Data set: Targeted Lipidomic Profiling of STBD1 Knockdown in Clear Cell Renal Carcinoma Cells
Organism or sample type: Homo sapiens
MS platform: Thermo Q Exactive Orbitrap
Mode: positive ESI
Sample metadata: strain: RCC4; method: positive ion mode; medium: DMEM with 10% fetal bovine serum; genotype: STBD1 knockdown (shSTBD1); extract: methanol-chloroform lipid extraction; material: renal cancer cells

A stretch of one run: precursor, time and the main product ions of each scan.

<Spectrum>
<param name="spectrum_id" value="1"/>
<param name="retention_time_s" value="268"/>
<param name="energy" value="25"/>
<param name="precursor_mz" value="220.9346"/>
<mz>203.8842 193.9247 90.9774</mz>
<I>105 111 999</I>
</Spectrum>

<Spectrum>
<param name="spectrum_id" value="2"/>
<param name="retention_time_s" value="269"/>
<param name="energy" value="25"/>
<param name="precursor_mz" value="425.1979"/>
<mz>245.0237 209.2653 102.1285 88.1125</mz>
<I>551 512 585 999</I>
</Spectrum>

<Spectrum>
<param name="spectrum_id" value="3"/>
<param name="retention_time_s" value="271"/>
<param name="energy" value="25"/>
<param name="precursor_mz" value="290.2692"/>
<mz>290.2674 242.2482 234.1265 193.8982 190.7694 173.0334 90.9776</mz>
<I>999 241 62 75 68 74 85</I>
</Spectrum>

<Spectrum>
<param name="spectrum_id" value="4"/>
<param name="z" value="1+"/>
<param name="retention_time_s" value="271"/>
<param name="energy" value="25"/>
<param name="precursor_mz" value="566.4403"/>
<mz>566.4373 538.4438 512.5476 466.3386 417.3700 379.3167 302.0836 132.9601 104.8927</mz>
<I>613 228 156 160 244 999 163 167 132</I>
</Spectrum>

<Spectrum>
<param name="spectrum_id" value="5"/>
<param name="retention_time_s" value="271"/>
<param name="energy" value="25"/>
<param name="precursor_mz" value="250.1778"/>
<mz>250.1782 232.1716 90.9464</mz>
<I>999 89 86</I>
</Spectrum>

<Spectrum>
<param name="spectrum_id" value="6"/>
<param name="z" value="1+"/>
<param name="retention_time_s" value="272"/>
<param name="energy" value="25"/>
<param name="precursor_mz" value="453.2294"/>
<mz>316.8719 102.1283</mz>
<I>45 999</I>
</Spectrum>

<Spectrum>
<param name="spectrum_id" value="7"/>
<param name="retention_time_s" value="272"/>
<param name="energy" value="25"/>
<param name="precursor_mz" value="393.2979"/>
<mz>393.2974 362.6910 324.9886 284.7464 278.7855 203.9922 161.8013</mz>
<I>999 172 160 155 173 157 172</I>
</Spectrum>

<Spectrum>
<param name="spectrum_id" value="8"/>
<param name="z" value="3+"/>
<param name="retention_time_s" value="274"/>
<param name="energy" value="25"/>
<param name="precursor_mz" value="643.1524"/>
<mz>1440.0547 897.8613 786.9651 785.9256 563.6343 425.3127 349.2571 250.0259 237.7379 233.1750 175.1331 157.1232 121.8164 117.0916 115.0756 108.0862 99.0810 97.4820 87.0446</mz>
<I>234 184 176 221 207 236 223 153 170 545 641 402 159 999 518 291 353 401 230</I>
</Spectrum>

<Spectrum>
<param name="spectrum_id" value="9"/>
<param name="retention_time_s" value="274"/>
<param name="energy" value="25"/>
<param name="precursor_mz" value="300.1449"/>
<mz>300.1451 229.8658 156.9793 91.1248 89.9448</mz>
<I>999 65 54 57 75</I>
</Spectrum>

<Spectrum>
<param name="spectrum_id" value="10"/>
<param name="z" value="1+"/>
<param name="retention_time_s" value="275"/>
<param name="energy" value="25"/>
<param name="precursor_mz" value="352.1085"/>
<mz>269.7112 230.0031 102.1283 92.9005</mz>
<I>73 95 999 71</I>
</Spectrum>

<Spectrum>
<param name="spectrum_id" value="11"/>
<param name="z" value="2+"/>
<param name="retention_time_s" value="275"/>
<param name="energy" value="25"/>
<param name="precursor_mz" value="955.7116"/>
<mz>1575.4347 1258.9661 895.0798 638.0289 470.3629 407.2985 331.1342 291.2163 234.1796 233.1749 216.9429 175.1332 157.1228 147.7642 125.5417 118.0948 117.0913 115.0758 114.5376 108.0861 102.4884 101.0964 99.0810 97.4826 92.2305 87.0447 84.7536 80.7382</mz>
<I>109 100 100 102 101 100 103 188 123 273 88 693 209 99 98 95 999 450 93 147 94 172 299 245 86 299 85 90</I>
</Spectrum>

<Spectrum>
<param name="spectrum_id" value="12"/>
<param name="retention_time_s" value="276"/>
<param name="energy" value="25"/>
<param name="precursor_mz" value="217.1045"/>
<mz>217.1054 112.1170 90.9770 80.9487</mz>
<I>999 95 196 492</I>
</Spectrum>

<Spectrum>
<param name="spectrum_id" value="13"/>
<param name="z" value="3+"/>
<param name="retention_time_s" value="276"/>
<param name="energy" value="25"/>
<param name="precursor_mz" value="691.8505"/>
<mz>826.3631 580.5395 520.2025 328.7687 145.4594 140.7368 125.7876 117.0914 111.9683 97.4831 96.2761</mz>
<I>325 999 278 295 272 249 300 546 331 415 260</I>
</Spectrum>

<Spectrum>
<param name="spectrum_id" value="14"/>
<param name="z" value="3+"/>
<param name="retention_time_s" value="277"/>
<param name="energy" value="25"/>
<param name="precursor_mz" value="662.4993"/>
<mz>607.3922 551.3246 467.0528 358.9170 310.0128 301.8029 175.1328 134.3197 117.0915 115.0756 108.0860 97.4845 85.4988 81.0700 75.5736</mz>
<I>563 498 370 351 324 361 558 342 999 397 485 590 434 364 369</I>
</Spectrum>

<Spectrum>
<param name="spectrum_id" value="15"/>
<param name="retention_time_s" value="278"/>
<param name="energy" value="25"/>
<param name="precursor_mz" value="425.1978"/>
<mz>288.9222 277.2606 220.9343 143.1283 102.1281 90.9773 88.1126</mz>
<I>641 304 998 270 455 550 999</I>
</Spectrum>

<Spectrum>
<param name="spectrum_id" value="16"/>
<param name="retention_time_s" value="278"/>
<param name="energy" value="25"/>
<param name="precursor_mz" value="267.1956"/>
<mz>267.1942 130.5800 120.3100 117.7390 97.4823 90.6059</mz>
<I>999 298 341 302 636 332</I>
</Spectrum>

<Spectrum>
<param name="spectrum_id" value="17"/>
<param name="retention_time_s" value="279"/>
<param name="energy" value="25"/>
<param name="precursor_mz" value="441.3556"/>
<mz>441.3556 329.9359 97.4826</mz>
<I>999 20 27</I>
</Spectrum>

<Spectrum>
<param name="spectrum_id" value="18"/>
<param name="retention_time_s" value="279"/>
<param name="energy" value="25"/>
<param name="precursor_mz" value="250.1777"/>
<mz>250.1786 232.1698 223.9786 106.0943 100.8580 94.0443</mz>
<I>999 101 92 76 76 67</I>
</Spectrum>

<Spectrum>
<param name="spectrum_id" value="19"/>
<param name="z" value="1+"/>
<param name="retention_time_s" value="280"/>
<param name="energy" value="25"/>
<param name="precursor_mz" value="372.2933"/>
<mz>372.2918 268.3000 226.6906 97.4816 97.4320</mz>
<I>905 627 302 999 299</I>
</Spectrum>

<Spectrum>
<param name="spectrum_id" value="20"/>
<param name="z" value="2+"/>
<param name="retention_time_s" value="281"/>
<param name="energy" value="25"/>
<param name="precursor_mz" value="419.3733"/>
<mz>241.0024 211.4863 195.4029 97.4818 88.5928 75.0449</mz>
<I>260 247 217 999 263 287</I>
</Spectrum>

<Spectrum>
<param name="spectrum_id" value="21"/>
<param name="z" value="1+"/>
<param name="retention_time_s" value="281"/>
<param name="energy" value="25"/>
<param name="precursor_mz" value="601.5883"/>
<mz>349.7266 284.2954 256.2631 225.9629</mz>
<I>117 669 999 114</I>
</Spectrum>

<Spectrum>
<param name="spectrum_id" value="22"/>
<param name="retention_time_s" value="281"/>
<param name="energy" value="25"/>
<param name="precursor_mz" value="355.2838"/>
<mz>355.2829 228.2789 223.0357 92.9242</mz>
<I>999 242 304 235</I>
</Spectrum>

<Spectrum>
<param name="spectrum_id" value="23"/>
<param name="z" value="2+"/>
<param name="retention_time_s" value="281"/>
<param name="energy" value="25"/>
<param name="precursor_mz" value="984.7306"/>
<mz>1109.6333 716.8683 580.7249 570.7776 483.7104 394.6488 349.5319 254.8642 236.5891 175.1326 157.1217 117.0909 115.0757 101.0962 99.0810 97.4815 87.0445</mz>
<I>230 268 738 248 200 217 230 185 231 668 293 999 341 324 341 254 389</I>
</Spectrum>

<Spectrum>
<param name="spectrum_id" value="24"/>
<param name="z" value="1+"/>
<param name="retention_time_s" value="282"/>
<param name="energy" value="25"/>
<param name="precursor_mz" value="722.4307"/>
<mz>102.1283</mz>
<I>999</I>
</Spectrum>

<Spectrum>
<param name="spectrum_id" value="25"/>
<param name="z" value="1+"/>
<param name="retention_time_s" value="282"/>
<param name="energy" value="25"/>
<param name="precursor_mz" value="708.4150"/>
<mz>88.1127</mz>
<I>999</I>
</Spectrum>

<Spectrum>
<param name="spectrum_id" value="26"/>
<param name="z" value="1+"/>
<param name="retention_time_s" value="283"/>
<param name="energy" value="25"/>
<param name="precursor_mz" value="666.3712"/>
<mz>621.3109 565.2473 509.1863 453.1234 433.1552 335.1770 279.1147 271.2058 223.0533</mz>
<I>999 130 294 92 66 99 82 63 56</I>
</Spectrum>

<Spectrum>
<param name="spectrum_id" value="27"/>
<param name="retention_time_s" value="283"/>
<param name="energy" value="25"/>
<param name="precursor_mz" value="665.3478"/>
<mz>622.3008 621.3085 520.1311 159.6405 147.2261 139.6319 97.4840 97.4774</mz>
<I>359 481 280 261 285 235 999 515</I>
</Spectrum>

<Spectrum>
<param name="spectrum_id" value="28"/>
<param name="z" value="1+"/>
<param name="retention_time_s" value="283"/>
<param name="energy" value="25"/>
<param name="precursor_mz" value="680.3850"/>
<mz>621.3112 565.2438 520.8628 509.1837 487.6776 453.1210 335.1769 304.0045 279.1144 271.2050 126.9839</mz>
<I>999 140 54 212 53 95 58 64 86 80 51</I>
</Spectrum>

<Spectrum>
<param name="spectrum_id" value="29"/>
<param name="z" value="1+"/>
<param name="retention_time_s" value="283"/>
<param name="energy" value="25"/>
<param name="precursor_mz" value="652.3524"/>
<mz>621.3111 565.2495 509.1859 453.1228 433.1534 335.1776 279.1152 271.2048 223.0511</mz>
<I>999 114 271 79 50 91 79 78 63</I>
</Spectrum>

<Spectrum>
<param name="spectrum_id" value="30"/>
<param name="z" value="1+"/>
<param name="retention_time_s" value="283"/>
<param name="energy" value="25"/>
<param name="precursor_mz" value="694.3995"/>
<mz>622.8950 621.3080 508.6806 438.2510 357.0194</mz>
<I>340 999 331 378 338</I>
</Spectrum>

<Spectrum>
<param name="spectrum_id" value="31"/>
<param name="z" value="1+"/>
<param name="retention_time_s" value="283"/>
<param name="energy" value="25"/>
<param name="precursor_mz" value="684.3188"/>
<mz>643.2932</mz>
<I>999</I>
</Spectrum>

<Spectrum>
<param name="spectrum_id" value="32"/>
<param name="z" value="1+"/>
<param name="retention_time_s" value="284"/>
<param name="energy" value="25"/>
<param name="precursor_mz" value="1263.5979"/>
<mz>684.3210 643.2931</mz>
<I>43 999</I>
</Spectrum>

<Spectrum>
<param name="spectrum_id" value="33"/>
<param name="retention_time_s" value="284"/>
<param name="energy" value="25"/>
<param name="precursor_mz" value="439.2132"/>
<mz>231.2433 102.1283 90.9770 88.1126</mz>
<I>111 999 96 506</I>
</Spectrum>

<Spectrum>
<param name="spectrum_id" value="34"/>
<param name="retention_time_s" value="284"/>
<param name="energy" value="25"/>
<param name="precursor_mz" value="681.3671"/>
<mz>622.3154 510.1874 206.1029 162.8383 95.0330</mz>
<I>999 221 138 141 127</I>
</Spectrum>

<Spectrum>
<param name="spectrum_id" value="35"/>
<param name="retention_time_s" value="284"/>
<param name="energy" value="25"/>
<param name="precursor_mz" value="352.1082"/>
<mz>187.2557 102.1283 97.4811 80.1228</mz>
<I>40 999 68 43</I>
</Spectrum>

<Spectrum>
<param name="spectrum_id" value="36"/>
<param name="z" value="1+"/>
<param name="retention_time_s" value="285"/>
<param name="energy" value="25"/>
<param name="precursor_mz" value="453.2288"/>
<mz>397.0599 241.0619 223.0521 102.1282 95.9148</mz>
<I>106 85 247 999 46</I>
</Spectrum>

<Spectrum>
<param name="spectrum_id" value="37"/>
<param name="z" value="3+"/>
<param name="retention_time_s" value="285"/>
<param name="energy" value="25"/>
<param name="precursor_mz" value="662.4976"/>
<mz>1224.7660 568.6581 509.1866 387.2020 323.1025 233.1747 190.4833 175.1328 157.1227 117.0912 115.0760 108.0862 99.0811 98.8338 97.4850 92.6146 87.0447</mz>
<I>269 239 525 233 255 616 216 872 379 999 474 291 287 229 500 222 361</I>
</Spectrum>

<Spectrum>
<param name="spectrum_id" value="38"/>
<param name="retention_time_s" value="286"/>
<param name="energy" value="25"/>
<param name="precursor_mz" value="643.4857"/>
<mz>160.8198</mz>
<I>999</I>
</Spectrum>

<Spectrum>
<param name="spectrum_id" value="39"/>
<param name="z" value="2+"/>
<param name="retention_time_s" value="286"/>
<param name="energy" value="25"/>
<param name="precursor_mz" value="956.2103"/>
<mz>1908.2435 716.7139 499.5322 491.2127 371.5167 295.3938 233.1757 232.2143 210.6951 210.1948 175.1336 157.2110 117.0913 115.0758 97.4824</mz>
<I>325 290 315 350 274 256 307 269 257 242 885 259 999 582 624</I>
</Spectrum>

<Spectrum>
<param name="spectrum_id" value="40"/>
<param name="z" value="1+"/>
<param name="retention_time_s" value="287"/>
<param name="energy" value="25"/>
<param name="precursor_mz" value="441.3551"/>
<mz>441.3553 253.0676</mz>
<I>999 7</I>
</Spectrum>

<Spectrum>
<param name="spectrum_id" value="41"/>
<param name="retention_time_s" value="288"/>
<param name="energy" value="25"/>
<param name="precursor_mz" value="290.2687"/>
<mz>290.2683 242.2472 112.0618 90.9775</mz>
<I>999 159 57 85</I>
</Spectrum>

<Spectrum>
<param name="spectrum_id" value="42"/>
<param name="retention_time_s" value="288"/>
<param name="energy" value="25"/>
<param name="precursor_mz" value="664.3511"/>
<mz>621.3108 580.7774 552.3277 525.2923 509.1853 496.2708 475.4528 178.9304</mz>
<I>999 245 250 139 166 187 134 126</I>
</Spectrum>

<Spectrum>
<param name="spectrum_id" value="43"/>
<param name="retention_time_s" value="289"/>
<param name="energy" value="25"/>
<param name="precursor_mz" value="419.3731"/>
<mz>278.8868 183.9846 176.0756 175.8102 175.1087 131.0706 90.9773 75.0448</mz>
<I>567 547 516 480 524 677 999 883</I>
</Spectrum>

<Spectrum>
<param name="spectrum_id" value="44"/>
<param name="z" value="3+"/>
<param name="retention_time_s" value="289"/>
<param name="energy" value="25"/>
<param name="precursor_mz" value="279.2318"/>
<mz>292.6867 279.2311 261.2207 244.0757 243.2108 178.1713 155.1429 149.0230 135.0810 133.1016 124.5336 123.1173 121.1012 121.0645 109.1016 107.0860 97.4856 97.4784 95.0860 90.9772 81.2643 81.0707 80.9486 76.6102</mz>
<I>71 709 159 71 127 78 82 103 103 94 64 112 173 72 136 125 263 209 161 109 61 136 999 65</I>
</Spectrum>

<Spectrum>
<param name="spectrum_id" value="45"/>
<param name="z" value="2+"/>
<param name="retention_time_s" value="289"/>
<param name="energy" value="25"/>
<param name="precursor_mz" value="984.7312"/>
<mz>1716.8400 741.1641 644.7607 354.3920 334.0129 233.1757 217.0821 193.3085 179.1395 175.1328 117.0913 116.7335 115.0756 99.0810 97.4804 93.8180 90.1640 87.0448</mz>
<I>136 132 134 131 115 291 101 101 110 439 999 106 369 253 263 104 108 304</I>
</Spectrum>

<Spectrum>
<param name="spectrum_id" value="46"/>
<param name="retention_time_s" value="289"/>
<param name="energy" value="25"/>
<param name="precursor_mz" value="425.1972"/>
<mz>288.9225 220.9353 90.9775 88.1129</mz>
<I>591 813 729 999</I>
</Spectrum>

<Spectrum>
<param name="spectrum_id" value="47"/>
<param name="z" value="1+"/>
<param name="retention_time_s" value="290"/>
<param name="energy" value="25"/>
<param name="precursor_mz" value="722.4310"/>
<mz>102.1283</mz>
<I>999</I>
</Spectrum>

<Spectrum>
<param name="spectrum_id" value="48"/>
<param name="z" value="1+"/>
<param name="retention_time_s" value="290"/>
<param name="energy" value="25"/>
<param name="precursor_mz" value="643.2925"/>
<mz>643.2930 375.1714</mz>
<I>999 6</I>
</Spectrum>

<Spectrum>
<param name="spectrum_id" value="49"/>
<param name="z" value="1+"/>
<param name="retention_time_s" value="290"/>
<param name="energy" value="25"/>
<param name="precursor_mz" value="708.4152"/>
<mz>88.1128</mz>
<I>999</I>
</Spectrum>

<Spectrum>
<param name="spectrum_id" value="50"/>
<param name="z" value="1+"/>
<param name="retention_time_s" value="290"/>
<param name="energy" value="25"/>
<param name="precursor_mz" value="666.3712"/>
<mz>621.3110 565.2463 509.1857 453.1220 433.1552 335.1775 279.1143 271.2061 223.0517</mz>
<I>999 128 276 86 64 81 71 53 54</I>
</Spectrum>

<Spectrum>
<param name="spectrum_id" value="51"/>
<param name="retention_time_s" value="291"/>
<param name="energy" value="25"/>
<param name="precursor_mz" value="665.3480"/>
<mz>648.3010 638.1027 622.3111 621.3123 325.8665 283.9413 141.1015 78.0300</mz>
<I>335 353 999 503 347 323 297 299</I>
</Spectrum>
